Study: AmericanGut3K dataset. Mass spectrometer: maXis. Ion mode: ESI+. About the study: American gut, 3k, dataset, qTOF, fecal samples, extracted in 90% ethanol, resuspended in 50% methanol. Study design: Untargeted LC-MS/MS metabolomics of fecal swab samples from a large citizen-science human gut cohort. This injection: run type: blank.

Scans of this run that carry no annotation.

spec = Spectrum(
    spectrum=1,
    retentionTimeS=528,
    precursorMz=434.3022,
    m_z=[90.9756, 98.9842, 115.0727, 129.0751, 179.0698, 194.9918, 196.9895, 197.0103, 198.9863, 210.9894, 214.9776, 228.9942, 237.1887, 281.1108],
    int=[16, 100, 10, 10, 9, 8, 9, 14, 9, 15, 11, 15, 9, 9]
)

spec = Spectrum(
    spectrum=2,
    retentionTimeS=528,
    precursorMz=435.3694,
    m_z=[98.9830, 99.0798, 116.9930, 182.9961, 194.9955, 197.0123, 198.0132, 212.0560, 214.9863, 247.0092, 269.0808, 281.1042, 390.2707, 433.2946],
    int=[100, 5, 6, 8, 4, 21, 5, 7, 7, 12, 5, 6, 5, 22]
)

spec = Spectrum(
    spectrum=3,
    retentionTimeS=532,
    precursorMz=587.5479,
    m_z=[108.0854, 206.9384, 233.1725, 279.9493, 315.2490, 372.1219, 375.7932, 387.1898, 420.8725, 558.0139, 583.3301, 584.1782, 584.4645, 587.5520],
    int=[8, 5, 6, 9, 6, 6, 7, 5, 6, 11, 7, 8, 14, 100]
)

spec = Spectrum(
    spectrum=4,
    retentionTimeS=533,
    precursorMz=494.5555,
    m_z=[98.9818, 116.0557, 135.0820, 173.1386, 268.1820, 282.8120, 283.2003, 302.2084, 356.8210, 421.2218, 435.2355, 435.3641, 465.3514, 479.3817],
    int=[100, 74, 69, 54, 64, 41, 72, 74, 56, 51, 59, 44, 64, 41]
)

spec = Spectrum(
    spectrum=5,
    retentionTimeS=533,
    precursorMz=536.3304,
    m_z=[183.1155, 199.1209, 254.2485, 281.2861, 282.2774, 283.2834, 284.2841, 299.0680, 299.3064, 309.1113, 355.0586, 365.1611, 421.2374, 477.2946],
    int=[7, 7, 8, 9, 100, 10, 7, 12, 19, 10, 9, 13, 15, 16]
)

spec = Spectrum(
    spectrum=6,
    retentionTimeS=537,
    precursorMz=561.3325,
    m_z=[190.8987, 233.1707, 281.2928, 282.2782, 299.3072, 302.7032, 309.3230, 310.3083, 311.2774, 311.3235, 327.3372, 515.3166, 559.3826, 561.3267],
    int=[5, 4, 14, 100, 21, 4, 15, 90, 4, 4, 15, 4, 14, 22]
)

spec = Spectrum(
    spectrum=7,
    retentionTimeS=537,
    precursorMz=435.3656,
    m_z=[98.9837, 107.0838, 157.1273, 180.1150, 185.1005, 195.0013, 249.0124, 265.1006, 267.1758, 376.3300],
    int=[100, 7, 5, 6, 7, 7, 5, 6, 6, 5]
)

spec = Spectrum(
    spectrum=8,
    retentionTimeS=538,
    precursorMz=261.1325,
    m_z=[87.0514, 122.0658, 150.0652, 175.0674, 176.0068, 200.1021, 205.0732, 261.1295],
    int=[12, 5, 8, 7, 10, 6, 6, 100]
)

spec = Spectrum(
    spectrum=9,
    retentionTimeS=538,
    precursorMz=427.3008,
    m_z=[107.9682, 165.0905, 185.0186, 305.1583, 367.2330, 370.9763, 402.2420, 425.1787, 425.2902, 425.4728, 427.3018],
    int=[9, 13, 9, 4, 6, 6, 6, 9, 13, 5, 100]
)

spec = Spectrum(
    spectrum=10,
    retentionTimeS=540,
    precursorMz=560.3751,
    m_z=[90.9739, 99.0758, 115.0738, 117.0898, 186.1211, 190.9005, 282.2765, 299.3094, 309.3242, 310.3135, 327.3353, 419.0935, 546.3954, 557.3768],
    int=[23, 16, 15, 33, 16, 36, 100, 25, 32, 73, 20, 17, 16, 26]
)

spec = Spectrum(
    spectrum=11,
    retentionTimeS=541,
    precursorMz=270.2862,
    m_z=[167.1072, 183.0909, 240.1563, 253.2376],
    int=[68, 100, 76, 47]
)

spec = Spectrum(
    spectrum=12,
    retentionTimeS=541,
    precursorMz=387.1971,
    m_z=[83.0661, 162.9714, 208.9094, 223.0041, 234.2072, 284.8177, 339.3503, 340.3522, 341.1963, 343.0371, 343.1489, 371.2305, 385.2702, 387.1977],
    int=[11, 6, 7, 7, 17, 12, 21, 7, 19, 6, 8, 8, 37, 100]
)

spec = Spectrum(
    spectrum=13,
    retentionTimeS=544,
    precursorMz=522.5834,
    m_z=[100.0420, 170.9182, 187.1296, 190.9013, 191.9105, 199.0524, 208.9089, 226.0481, 238.8178, 266.9921, 359.1913, 415.0344, 422.7549, 439.7288],
    int=[32, 29, 29, 100, 28, 31, 71, 30, 29, 32, 24, 24, 33, 27]
)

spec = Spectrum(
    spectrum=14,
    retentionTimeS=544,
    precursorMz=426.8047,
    m_z=[83.0848, 172.1411, 175.1090, 233.1716, 290.1270, 319.2752, 379.3050, 397.2997, 424.4822, 425.2891],
    int=[89, 100, 81, 96, 63, 89, 81, 89, 81, 70]
)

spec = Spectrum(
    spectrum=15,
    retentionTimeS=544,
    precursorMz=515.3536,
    m_z=[87.0437, 177.1070, 185.9425, 190.9019, 206.9717, 256.2641, 285.8269, 290.8312, 473.9716, 497.2614, 512.3947, 512.5138, 513.3746, 515.3552],
    int=[9, 12, 10, 11, 12, 10, 11, 10, 9, 9, 10, 17, 13, 100]
)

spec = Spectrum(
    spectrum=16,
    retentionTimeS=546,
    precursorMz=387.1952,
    m_z=[80.9485, 133.0993, 140.0494, 223.0657, 225.0401, 226.0427, 283.1711, 296.3347, 307.1816, 322.3222, 336.3249, 341.1884, 385.2840, 385.3051],
    int=[50, 68, 43, 100, 50, 50, 77, 80, 73, 39, 41, 52, 95, 95]
)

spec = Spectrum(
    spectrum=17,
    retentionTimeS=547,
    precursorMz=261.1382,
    m_z=[151.1130, 151.8643, 176.0632, 184.1195, 218.9345, 231.0304, 245.1360, 259.2695],
    int=[42, 50, 35, 48, 33, 96, 100, 81]
)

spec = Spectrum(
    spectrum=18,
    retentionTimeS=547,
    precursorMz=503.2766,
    m_z=[85.0662, 118.0926, 144.0952, 166.1081, 182.9390, 186.0033, 190.8983, 277.1140, 326.1719, 409.3159, 500.3383, 501.3432, 501.4067, 503.2819],
    int=[7, 6, 10, 7, 9, 8, 7, 7, 10, 13, 9, 9, 9, 100]
)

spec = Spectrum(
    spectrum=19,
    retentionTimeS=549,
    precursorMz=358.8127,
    m_z=[81.0702, 95.0843, 111.0731, 131.0774, 184.8963, 188.9023, 190.9004, 191.9023, 208.9104, 311.3103, 312.3171, 357.1435, 357.1880, 357.2589],
    int=[7, 7, 6, 6, 8, 6, 89, 20, 26, 11, 5, 12, 100, 76]
)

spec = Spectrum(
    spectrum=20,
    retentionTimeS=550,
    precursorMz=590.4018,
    m_z=[99.0799, 113.1373, 117.0893, 148.9279, 157.1008, 175.1351, 244.1662, 310.3075, 569.9579, 575.5927, 587.4399, 587.5465, 588.3937, 588.5544],
    int=[4, 6, 18, 4, 7, 6, 4, 14, 4, 4, 5, 100, 7, 51]
)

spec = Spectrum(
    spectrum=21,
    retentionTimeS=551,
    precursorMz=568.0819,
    m_z=[281.2946, 282.2794, 283.2833, 299.3027, 300.3073, 309.3265, 310.3101, 311.3124, 327.3336, 565.5646, 566.5707],
    int=[21, 90, 25, 22, 6, 15, 100, 18, 12, 58, 40]
)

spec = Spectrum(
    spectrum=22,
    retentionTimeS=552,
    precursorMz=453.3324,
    m_z=[98.9854, 182.9781, 185.8805, 187.0361, 188.0419, 205.0534, 246.9675, 284.8212, 286.8144, 305.0955, 319.2004, 437.2338, 451.3932, 453.3365],
    int=[4, 3, 2, 56, 11, 4, 2, 5, 2, 3, 3, 3, 2, 100]
)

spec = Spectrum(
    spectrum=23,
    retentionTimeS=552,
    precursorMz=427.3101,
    m_z=[151.0717, 167.0679, 188.0797, 191.0731, 198.1908, 201.1188, 205.1227, 206.1247, 353.0223, 354.3332, 425.1216, 425.1457, 425.3708, 425.4793],
    int=[68, 71, 63, 54, 80, 59, 73, 54, 54, 56, 66, 76, 100, 51]
)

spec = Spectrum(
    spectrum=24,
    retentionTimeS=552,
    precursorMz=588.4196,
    m_z=[87.0448, 145.0541, 186.1232, 227.1983, 268.9277, 278.2828, 374.8625, 423.1467, 551.8497, 583.4021, 585.3392, 585.8106, 585.9085, 586.9040],
    int=[46, 57, 100, 61, 50, 50, 54, 57, 70, 54, 54, 57, 54, 52]
)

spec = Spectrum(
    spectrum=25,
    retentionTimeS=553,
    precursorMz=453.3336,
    m_z=[98.9824, 99.0874, 101.0976, 118.0868, 140.0667, 157.1208, 187.0363, 188.0403, 190.9034, 205.0432, 210.9750, 261.9646, 435.3749, 453.3316],
    int=[2, 3, 2, 2, 2, 3, 63, 6, 3, 3, 3, 2, 3, 100]
)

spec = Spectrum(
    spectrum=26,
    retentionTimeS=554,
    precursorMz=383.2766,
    m_z=[87.0452, 97.0996, 109.0996, 115.0753, 121.0941, 145.0983, 173.0795, 203.1186, 216.0722, 251.2288, 321.1597, 338.3432, 381.1927, 383.2813],
    int=[11, 22, 23, 7, 9, 9, 11, 12, 9, 11, 7, 24, 7, 100]
)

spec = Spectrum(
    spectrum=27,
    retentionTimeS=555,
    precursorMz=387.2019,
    m_z=[220.8693, 295.1837, 339.3726, 341.1937, 350.3493, 371.2135, 385.2529, 385.2998, 387.1993],
    int=[5, 4, 7, 15, 4, 5, 21, 13, 100]
)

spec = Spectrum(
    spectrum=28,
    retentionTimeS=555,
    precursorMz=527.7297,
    m_z=[134.0843, 190.8999, 191.8991, 192.8996, 210.8180, 252.2728, 351.3679, 393.3794, 405.2210, 480.4983, 524.5610, 524.6021, 525.2618, 525.3661],
    int=[11, 100, 22, 10, 9, 9, 10, 8, 8, 10, 8, 17, 10, 11]
)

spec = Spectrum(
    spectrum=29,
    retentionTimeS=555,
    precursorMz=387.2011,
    m_z=[221.1191, 295.1841, 297.0840, 327.2050, 339.3395, 341.2027, 342.1922, 343.7754, 369.2415, 385.2121, 385.2481, 385.3213, 385.3531, 387.2008],
    int=[5, 7, 5, 5, 8, 7, 6, 6, 8, 7, 21, 7, 5, 100]
)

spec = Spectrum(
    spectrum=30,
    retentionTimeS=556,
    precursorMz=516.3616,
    m_z=[90.9757, 115.9670, 181.9474, 188.9014, 190.9015, 201.1581, 259.2196, 261.8239, 269.0298, 278.2008, 349.0368, 470.3234, 496.1042, 513.3281],
    int=[31, 23, 22, 22, 100, 23, 34, 27, 29, 23, 41, 23, 24, 25]
)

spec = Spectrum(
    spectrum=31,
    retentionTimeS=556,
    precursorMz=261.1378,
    m_z=[90.9745, 175.0652, 188.0681, 189.0637, 216.1153, 218.1562, 231.0273, 232.0341, 246.0502],
    int=[62, 49, 57, 100, 51, 47, 36, 45, 43]
)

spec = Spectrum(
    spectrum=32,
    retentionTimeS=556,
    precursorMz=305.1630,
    m_z=[181.9354, 238.0309, 262.8295, 287.9938, 303.1655],
    int=[55, 64, 57, 38, 100]
)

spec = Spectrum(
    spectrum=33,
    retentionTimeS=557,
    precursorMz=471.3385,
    m_z=[97.1006, 165.0530, 172.9338, 173.1112, 175.1530, 190.8959, 215.0918, 308.8757, 386.9405, 425.3138, 468.5444, 469.1989, 469.2592, 469.3027],
    int=[38, 19, 23, 24, 35, 26, 22, 29, 23, 25, 100, 19, 25, 28]
)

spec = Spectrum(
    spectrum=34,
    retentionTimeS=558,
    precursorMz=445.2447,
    m_z=[279.1649, 315.1841, 399.2310, 431.1034, 443.2380, 443.2979, 443.3404, 445.2425],
    int=[7, 4, 7, 6, 5, 20, 46, 100]
)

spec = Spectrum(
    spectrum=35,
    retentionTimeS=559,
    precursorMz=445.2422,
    m_z=[123.0802, 145.9496, 244.8377, 277.1017, 284.8292, 293.1677, 341.1924, 359.0462, 399.2295, 400.2390, 425.1456, 443.1743, 443.3269, 445.2408],
    int=[8, 6, 5, 6, 5, 6, 6, 8, 12, 6, 5, 6, 60, 100]
)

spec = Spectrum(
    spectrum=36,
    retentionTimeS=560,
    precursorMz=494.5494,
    m_z=[98.9838, 187.0373, 190.9014, 267.1784, 282.8190, 283.1890, 299.2632, 308.2261, 403.7899, 436.3883, 459.0486, 478.4802, 487.8363, 491.3767],
    int=[81, 100, 31, 37, 31, 40, 41, 39, 34, 40, 37, 36, 41, 45]
)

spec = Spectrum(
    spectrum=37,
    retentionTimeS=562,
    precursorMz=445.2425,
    m_z=[85.0664, 154.0582, 249.1792, 249.2047, 275.9314, 344.9942, 353.2220, 361.0291, 361.2652, 442.4559, 443.2267, 443.2966, 443.3346, 445.2403],
    int=[5, 7, 5, 9, 7, 6, 5, 8, 5, 8, 6, 35, 82, 100]
)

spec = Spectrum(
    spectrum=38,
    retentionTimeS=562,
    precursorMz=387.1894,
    m_z=[98.9901, 109.0619, 120.0925, 176.1446, 281.0580, 297.0887, 339.3447, 341.1920, 365.0142, 368.7220, 369.1332, 384.2776, 385.2556, 385.2892],
    int=[23, 23, 44, 16, 21, 27, 16, 97, 47, 17, 23, 39, 100, 64]
)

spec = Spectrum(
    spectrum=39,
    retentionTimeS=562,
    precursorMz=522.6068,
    m_z=[133.0725, 150.0476, 168.9223, 190.9013, 244.2162, 253.1711, 279.0989, 300.0675, 327.1936, 341.1736, 362.8060, 461.2702, 519.4263, 522.5991],
    int=[3, 4, 10, 71, 5, 5, 7, 6, 5, 8, 4, 4, 6, 100]
)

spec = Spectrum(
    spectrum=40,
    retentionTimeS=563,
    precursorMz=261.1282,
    m_z=[123.0466, 232.0331, 261.1273],
    int=[6, 4, 100]
)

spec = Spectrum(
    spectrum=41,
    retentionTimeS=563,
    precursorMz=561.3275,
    m_z=[97.0612, 124.0810, 233.1823, 282.2797, 299.3036, 310.3105, 330.8441, 457.2714, 486.2496, 559.2057, 559.3077, 559.3780, 559.5134, 561.3240],
    int=[6, 10, 9, 39, 7, 45, 7, 7, 7, 6, 6, 66, 22, 100]
)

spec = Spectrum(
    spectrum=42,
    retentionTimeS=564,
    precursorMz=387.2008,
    m_z=[80.9483, 102.0720, 190.9025, 223.0680, 299.0519, 339.3488, 341.1878, 341.3582, 370.2197, 372.2274, 382.9333, 384.2910, 385.2631, 387.2000],
    int=[14, 7, 9, 5, 6, 10, 6, 5, 5, 5, 5, 6, 32, 100]
)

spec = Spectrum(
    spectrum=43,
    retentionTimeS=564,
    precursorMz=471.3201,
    m_z=[139.1488, 154.0845, 161.0682, 165.0556, 206.8629, 207.1607, 273.2055, 341.0998, 349.1470, 417.3086, 430.1086, 454.9393, 469.2363, 469.3128],
    int=[61, 100, 33, 72, 51, 51, 30, 33, 53, 60, 30, 39, 35, 39]
)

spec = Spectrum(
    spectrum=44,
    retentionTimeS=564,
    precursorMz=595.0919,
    m_z=[87.0343, 99.0803, 125.0191, 146.1113, 151.0261, 264.2686, 310.3128, 327.3264, 327.3958, 399.2306, 554.9702, 591.4269, 593.5600, 593.5918],
    int=[9, 11, 17, 13, 10, 14, 100, 13, 13, 9, 9, 10, 15, 18]
)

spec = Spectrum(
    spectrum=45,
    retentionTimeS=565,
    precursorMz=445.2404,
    m_z=[81.0331, 107.9692, 125.9738, 135.0700, 185.1541, 205.1085, 285.0031, 353.2274, 366.1292, 399.2304, 413.3401, 443.2967, 443.3342, 445.2393],
    int=[5, 9, 5, 5, 7, 6, 5, 6, 6, 16, 7, 34, 59, 100]
)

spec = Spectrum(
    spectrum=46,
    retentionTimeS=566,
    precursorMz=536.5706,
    m_z=[89.0604, 225.1193, 248.8418, 261.1158, 268.2937, 282.2775, 283.2827, 284.2862, 299.3083, 300.3142, 305.8115, 355.0646, 420.2525, 477.3084],
    int=[9, 10, 9, 9, 8, 100, 25, 16, 29, 10, 9, 8, 9, 10]
)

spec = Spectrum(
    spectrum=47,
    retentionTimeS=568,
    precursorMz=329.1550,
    m_z=[109.0979, 133.0856, 253.1329, 270.0970, 283.1414, 283.2785, 289.3230, 327.1982, 329.1570],
    int=[8, 5, 6, 5, 7, 5, 7, 4, 100]
)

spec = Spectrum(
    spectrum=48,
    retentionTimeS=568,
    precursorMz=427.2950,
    m_z=[85.0979, 89.0589, 90.9758, 117.0785, 118.9397, 146.0708, 164.1149, 165.0934, 174.0888, 239.1526, 305.0820, 367.1503, 408.3774, 425.2902],
    int=[65, 65, 78, 63, 65, 100, 49, 98, 49, 55, 63, 51, 84, 45]
)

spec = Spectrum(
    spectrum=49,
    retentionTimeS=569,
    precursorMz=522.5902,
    m_z=[121.0298, 144.1024, 190.9019, 191.9017, 201.8697, 203.1747, 251.2044, 288.8309, 297.0732, 345.1959, 352.1339, 356.2489, 520.6810, 522.5976],
    int=[4, 4, 19, 5, 5, 4, 5, 7, 4, 4, 4, 4, 4, 100]
)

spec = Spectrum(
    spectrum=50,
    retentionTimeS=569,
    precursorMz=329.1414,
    m_z=[190.9767, 203.8836, 234.7502, 246.0358, 283.1519, 295.1675, 295.2248, 327.3587],
    int=[70, 54, 100, 54, 57, 49, 73, 65]
)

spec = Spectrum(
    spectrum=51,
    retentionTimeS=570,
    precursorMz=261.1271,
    m_z=[188.0675, 244.9710, 261.1276],
    int=[7, 4, 100]
)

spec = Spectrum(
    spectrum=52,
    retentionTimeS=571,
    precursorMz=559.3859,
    m_z=[87.0445, 90.9752, 147.1153, 189.0880, 203.1196, 225.1476, 302.8297, 341.8770, 515.3110, 556.3613, 556.4113, 556.8845, 557.3671, 559.3795],
    int=[13, 5, 5, 5, 5, 5, 5, 5, 13, 5, 6, 5, 16, 100]
)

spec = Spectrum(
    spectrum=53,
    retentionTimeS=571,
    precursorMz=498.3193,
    m_z=[87.0457, 101.0569, 272.9713, 281.1314, 284.8110, 285.8073, 375.2569, 399.2236, 437.2780, 457.2840, 494.5708, 495.2275, 495.5723, 496.5733],
    int=[9, 8, 7, 8, 13, 9, 8, 8, 8, 14, 8, 9, 100, 28]
)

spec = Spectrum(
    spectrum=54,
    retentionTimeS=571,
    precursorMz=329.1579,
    m_z=[97.1059, 103.9291, 132.0844, 158.9665, 162.9160, 191.0892, 197.0828, 211.0967, 266.2156, 282.2748, 284.9929, 306.8395, 329.1578],
    int=[11, 13, 5, 10, 15, 6, 10, 7, 9, 11, 7, 7, 100]
)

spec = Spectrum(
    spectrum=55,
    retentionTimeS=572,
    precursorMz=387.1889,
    m_z=[89.0587, 95.0849, 163.1430, 167.0621, 295.1920, 321.2445, 321.3097, 339.3105, 341.1942, 371.2395, 376.3718, 385.2110, 385.2519, 385.3462],
    int=[92, 72, 44, 57, 49, 44, 38, 61, 82, 36, 46, 38, 100, 36]
)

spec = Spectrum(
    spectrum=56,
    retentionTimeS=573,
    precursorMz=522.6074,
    m_z=[188.0815, 190.9018, 191.9054, 203.1294, 208.9129, 209.0748, 209.9152, 256.2879, 312.2896, 324.4000, 349.2575, 470.4828, 520.5375, 520.6018],
    int=[8, 100, 20, 9, 15, 9, 17, 8, 10, 26, 9, 11, 11, 10]
)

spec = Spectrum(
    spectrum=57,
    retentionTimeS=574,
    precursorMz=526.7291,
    m_z=[107.9629, 186.9117, 190.8998, 191.9010, 192.8980, 203.1391, 208.9086, 215.1413, 244.1595, 271.2112, 271.2466, 523.6008, 524.6037, 524.8202],
    int=[7, 7, 100, 7, 22, 8, 7, 7, 6, 6, 8, 28, 26, 13]
)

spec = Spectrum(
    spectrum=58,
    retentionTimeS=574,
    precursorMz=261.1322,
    m_z=[125.0860, 171.0279, 175.0670, 187.1352, 215.1379, 231.0262, 238.2200, 261.1303],
    int=[5, 6, 3, 6, 5, 6, 6, 100]
)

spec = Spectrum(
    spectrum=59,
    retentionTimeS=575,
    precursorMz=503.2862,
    m_z=[175.9568, 188.0789, 275.1055, 310.8527, 375.0905, 438.9918, 457.2762, 458.2686, 484.3316, 484.4200, 486.3131, 501.3340, 501.4055, 503.2829],
    int=[4, 4, 6, 5, 4, 6, 7, 7, 5, 4, 4, 21, 4, 100]
)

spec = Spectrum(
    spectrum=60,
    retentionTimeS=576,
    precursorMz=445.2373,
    m_z=[107.9668, 140.0410, 180.8776, 190.8748, 208.9135, 210.8839, 300.1588, 309.9238, 341.1944, 357.1843, 399.2329, 442.2902, 443.3374, 445.2399],
    int=[16, 3, 4, 4, 5, 4, 4, 6, 4, 4, 15, 5, 40, 100]
)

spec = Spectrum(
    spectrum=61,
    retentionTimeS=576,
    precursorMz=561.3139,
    m_z=[90.9735, 140.0466, 282.2769, 310.3119, 352.8719, 425.6877, 457.2810, 469.3172, 507.2924, 515.3133, 515.3688, 536.3420, 559.3878, 559.5205],
    int=[10, 8, 12, 37, 12, 8, 9, 8, 9, 14, 8, 9, 100, 34]
)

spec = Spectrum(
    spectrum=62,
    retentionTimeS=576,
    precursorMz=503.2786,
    m_z=[87.0416, 105.0700, 185.0230, 197.1071, 209.1661, 215.0305, 233.1734, 250.1680, 312.3257, 396.0540, 413.2268, 457.2578, 458.2761, 503.2835],
    int=[10, 7, 7, 9, 8, 8, 7, 7, 7, 8, 8, 7, 14, 100]
)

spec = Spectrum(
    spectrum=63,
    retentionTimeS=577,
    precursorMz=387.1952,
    m_z=[80.9439, 131.0788, 159.9728, 284.1659, 341.1938, 342.7386, 343.1996, 367.2493, 371.2288, 385.2256, 385.2576, 385.2918, 385.3280, 387.1960],
    int=[4, 4, 5, 3, 19, 4, 4, 5, 4, 4, 27, 16, 4, 100]
)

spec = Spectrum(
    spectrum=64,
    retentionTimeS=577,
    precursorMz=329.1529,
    m_z=[158.9613, 168.0641, 191.0898, 229.8949, 262.1298, 265.8875, 283.1591, 306.8159, 311.1148, 327.2163, 327.3815, 329.1562],
    int=[14, 5, 6, 7, 8, 10, 12, 6, 9, 15, 9, 100]
)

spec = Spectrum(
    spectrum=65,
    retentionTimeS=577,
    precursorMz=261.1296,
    m_z=[90.9773, 123.0450, 171.0334, 241.2667, 259.2731, 261.1304],
    int=[7, 8, 4, 3, 4, 100]
)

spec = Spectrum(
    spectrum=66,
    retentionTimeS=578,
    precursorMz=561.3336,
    m_z=[96.9269, 175.1287, 234.0296, 282.2716, 283.6911, 310.3057, 350.1053, 469.3099, 487.5657, 515.3193, 558.5775, 559.3773, 559.5186, 561.3275],
    int=[7, 10, 6, 27, 6, 20, 6, 8, 7, 14, 7, 100, 35, 49]
)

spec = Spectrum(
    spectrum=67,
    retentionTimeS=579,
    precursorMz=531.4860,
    m_z=[138.8952, 175.1348, 190.9052, 210.9035, 246.8068, 280.8238, 280.8945, 371.2505, 379.7747, 487.3250, 491.0374, 529.3063, 529.3345, 531.4916],
    int=[10, 9, 9, 9, 11, 10, 9, 9, 8, 12, 11, 9, 12, 100]
)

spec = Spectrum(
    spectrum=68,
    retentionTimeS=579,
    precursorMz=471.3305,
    m_z=[80.9475, 89.0559, 90.9787, 107.9730, 140.0679, 193.0888, 410.1791, 452.9731, 467.4104, 468.5446, 468.8370, 469.2039, 469.3824, 471.3273],
    int=[11, 8, 7, 7, 8, 4, 7, 5, 5, 5, 6, 5, 8, 100]
)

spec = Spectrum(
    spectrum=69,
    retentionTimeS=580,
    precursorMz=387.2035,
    m_z=[97.0632, 186.1910, 191.9696, 283.1539, 287.1410, 309.2732, 329.2314, 339.3477, 341.1898, 344.2164, 371.2218, 383.2805, 385.2531, 387.2028],
    int=[8, 8, 8, 5, 8, 7, 4, 7, 20, 5, 5, 4, 32, 100]
)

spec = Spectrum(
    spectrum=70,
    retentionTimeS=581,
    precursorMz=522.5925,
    m_z=[82.9412, 162.1134, 188.9077, 190.9003, 208.8931, 221.1338, 225.0187, 261.2513, 290.8254, 352.7907, 359.8123, 506.2796, 520.5808, 522.5977],
    int=[3, 3, 8, 35, 4, 3, 4, 4, 3, 3, 4, 3, 12, 100]
)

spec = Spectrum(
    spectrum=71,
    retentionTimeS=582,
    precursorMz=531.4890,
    m_z=[95.0809, 107.9679, 216.9172, 284.2879, 300.1939, 313.2091, 381.0232, 407.3436, 485.8210, 487.8017, 528.9875, 529.3292, 529.4481, 531.4872],
    int=[7, 7, 7, 8, 6, 8, 6, 8, 7, 8, 9, 12, 7, 100]
)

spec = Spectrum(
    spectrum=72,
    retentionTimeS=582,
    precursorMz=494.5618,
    m_z=[80.9463, 87.0440, 119.0840, 119.1135, 143.1100, 165.0404, 187.0352, 311.1404, 434.9549, 457.0534, 490.8054, 491.2777, 492.8599, 494.5661],
    int=[4, 3, 4, 3, 3, 4, 4, 3, 4, 3, 3, 4, 4, 100]
)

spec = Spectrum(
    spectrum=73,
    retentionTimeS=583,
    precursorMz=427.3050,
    m_z=[80.9464, 90.9780, 109.0271, 117.0895, 131.0851, 164.0776, 175.0160, 216.1152, 287.9611, 337.1966, 369.1942, 424.3227, 425.3471, 427.3041],
    int=[6, 8, 6, 7, 7, 10, 7, 7, 9, 8, 6, 6, 6, 100]
)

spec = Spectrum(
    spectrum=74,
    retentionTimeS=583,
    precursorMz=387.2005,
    m_z=[99.0415, 109.1024, 159.1125, 177.1063, 178.0625, 283.1433, 328.3089, 340.2136, 341.1871, 346.9731, 385.2177, 385.2589, 387.1977],
    int=[7, 5, 8, 9, 6, 6, 10, 7, 7, 7, 13, 27, 100]
)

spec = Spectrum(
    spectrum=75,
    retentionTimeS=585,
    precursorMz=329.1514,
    m_z=[98.9846, 127.0750, 134.0954, 162.9919, 163.1424, 206.1384, 225.1057, 263.8923, 327.2202, 327.3899],
    int=[34, 33, 34, 30, 41, 52, 100, 34, 26, 62]
)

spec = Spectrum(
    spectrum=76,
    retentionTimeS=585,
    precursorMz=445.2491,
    m_z=[132.0966, 167.0683, 192.0962, 204.1246, 249.1914, 290.3393, 341.1859, 371.2164, 378.9565, 399.2385, 400.7887, 401.1534, 443.2935, 443.3314],
    int=[10, 10, 8, 12, 7, 12, 7, 8, 7, 16, 9, 7, 26, 100]
)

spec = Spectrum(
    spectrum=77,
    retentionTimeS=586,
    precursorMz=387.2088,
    m_z=[133.0838, 207.2140, 223.0560, 250.9522, 322.2525, 333.0768, 341.1909, 343.2036, 344.9552, 369.1721, 385.2164, 385.2617],
    int=[39, 36, 33, 66, 41, 44, 73, 30, 40, 27, 41, 100]
)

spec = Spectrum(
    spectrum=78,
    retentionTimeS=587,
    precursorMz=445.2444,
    m_z=[83.9803, 107.9667, 118.9700, 125.9788, 216.8696, 219.0905, 226.9511, 233.1425, 277.1049, 341.2183, 399.2286, 442.4189, 443.3059, 445.2386],
    int=[6, 11, 4, 6, 6, 4, 4, 4, 4, 4, 5, 7, 13, 100]
)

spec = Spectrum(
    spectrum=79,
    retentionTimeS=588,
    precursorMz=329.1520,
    m_z=[165.1179, 171.0132, 184.8857, 207.1258, 255.1164, 283.1499, 285.1558, 327.0802, 327.1519, 327.2851, 329.1561],
    int=[9, 5, 5, 5, 7, 15, 6, 7, 9, 6, 100]
)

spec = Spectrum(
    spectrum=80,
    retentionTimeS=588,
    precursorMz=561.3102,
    m_z=[226.9576, 239.0428, 273.9274, 282.2753, 283.2855, 333.1343, 358.7969, 411.2661, 436.9969, 515.3132, 536.0457, 559.3089, 559.3780, 559.5206],
    int=[8, 11, 11, 23, 10, 10, 9, 8, 10, 8, 9, 10, 100, 29]
)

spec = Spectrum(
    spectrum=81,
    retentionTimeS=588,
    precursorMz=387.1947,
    m_z=[80.9422, 90.9760, 109.1007, 181.0786, 219.0653, 258.9522, 313.2103, 339.3214, 341.1850, 371.2140, 385.2572, 385.3016, 387.1999],
    int=[6, 6, 8, 6, 5, 5, 9, 4, 8, 7, 31, 9, 100]
)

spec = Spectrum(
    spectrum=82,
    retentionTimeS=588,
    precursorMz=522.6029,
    m_z=[81.0247, 85.1042, 190.9020, 208.9145, 209.9021, 223.0646, 288.0857, 288.9082, 310.9842, 356.9868, 415.0392, 466.2518, 520.5850, 522.5963],
    int=[3, 3, 14, 6, 3, 3, 3, 3, 2, 2, 3, 4, 2, 100]
)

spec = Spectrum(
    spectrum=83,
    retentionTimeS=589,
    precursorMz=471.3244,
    m_z=[168.0871, 180.8739, 190.8697, 248.1285, 259.9964, 312.8287, 361.7378, 455.1271, 468.2544, 468.7797, 469.0713, 469.3185, 469.3688, 471.3271],
    int=[6, 8, 5, 6, 8, 6, 8, 12, 6, 8, 7, 13, 8, 100]
)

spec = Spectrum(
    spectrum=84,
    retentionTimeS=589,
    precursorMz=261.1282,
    m_z=[136.0867, 161.0391, 175.0574, 261.1299],
    int=[4, 4, 6, 100]
)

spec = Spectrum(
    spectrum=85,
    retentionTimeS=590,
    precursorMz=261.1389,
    m_z=[126.0642, 138.0994, 193.0325, 238.8707],
    int=[88, 100, 74, 59]
)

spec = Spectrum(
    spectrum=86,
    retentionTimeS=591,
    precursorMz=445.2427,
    m_z=[107.9641, 164.9923, 191.0055, 192.0390, 281.0972, 299.1427, 304.9734, 307.3132, 307.8939, 342.2059, 399.2351, 443.2937, 443.3326, 445.2413],
    int=[5, 6, 5, 6, 4, 6, 5, 8, 6, 6, 21, 25, 17, 100]
)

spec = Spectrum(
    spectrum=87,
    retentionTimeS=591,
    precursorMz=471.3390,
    m_z=[87.0417, 134.9595, 134.9981, 160.9656, 175.0345, 198.2124, 199.1687, 208.9084, 209.9087, 267.9409, 370.8233, 413.2620, 468.5496, 469.3145],
    int=[71, 81, 48, 50, 71, 55, 64, 62, 60, 100, 52, 60, 57, 67]
)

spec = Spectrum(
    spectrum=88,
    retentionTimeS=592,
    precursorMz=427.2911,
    m_z=[90.9749, 190.9075, 191.8968, 409.4008, 425.0912, 425.1912, 425.2325],
    int=[99, 100, 36, 30, 45, 37, 36]
)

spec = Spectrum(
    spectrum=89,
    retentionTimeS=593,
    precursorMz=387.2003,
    m_z=[89.0611, 147.1139, 151.0454, 158.9629, 164.1476, 316.9640, 330.6609, 341.1955, 371.2328, 373.2484, 385.1089, 385.2542, 385.2990, 387.2003],
    int=[9, 4, 4, 4, 5, 5, 5, 17, 7, 4, 4, 13, 15, 100]
)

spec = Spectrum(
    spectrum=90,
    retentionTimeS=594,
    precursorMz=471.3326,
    m_z=[249.1376, 413.6656, 417.2564, 423.3253, 423.3441, 452.4069, 468.3321, 468.3906, 468.5100, 468.5518, 468.9886, 469.2125, 469.3092, 471.3305],
    int=[3, 6, 8, 4, 5, 4, 3, 5, 3, 4, 5, 3, 6, 100]
)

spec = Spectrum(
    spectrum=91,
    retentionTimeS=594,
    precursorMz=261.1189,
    m_z=[191.9043, 193.0443],
    int=[43, 100]
)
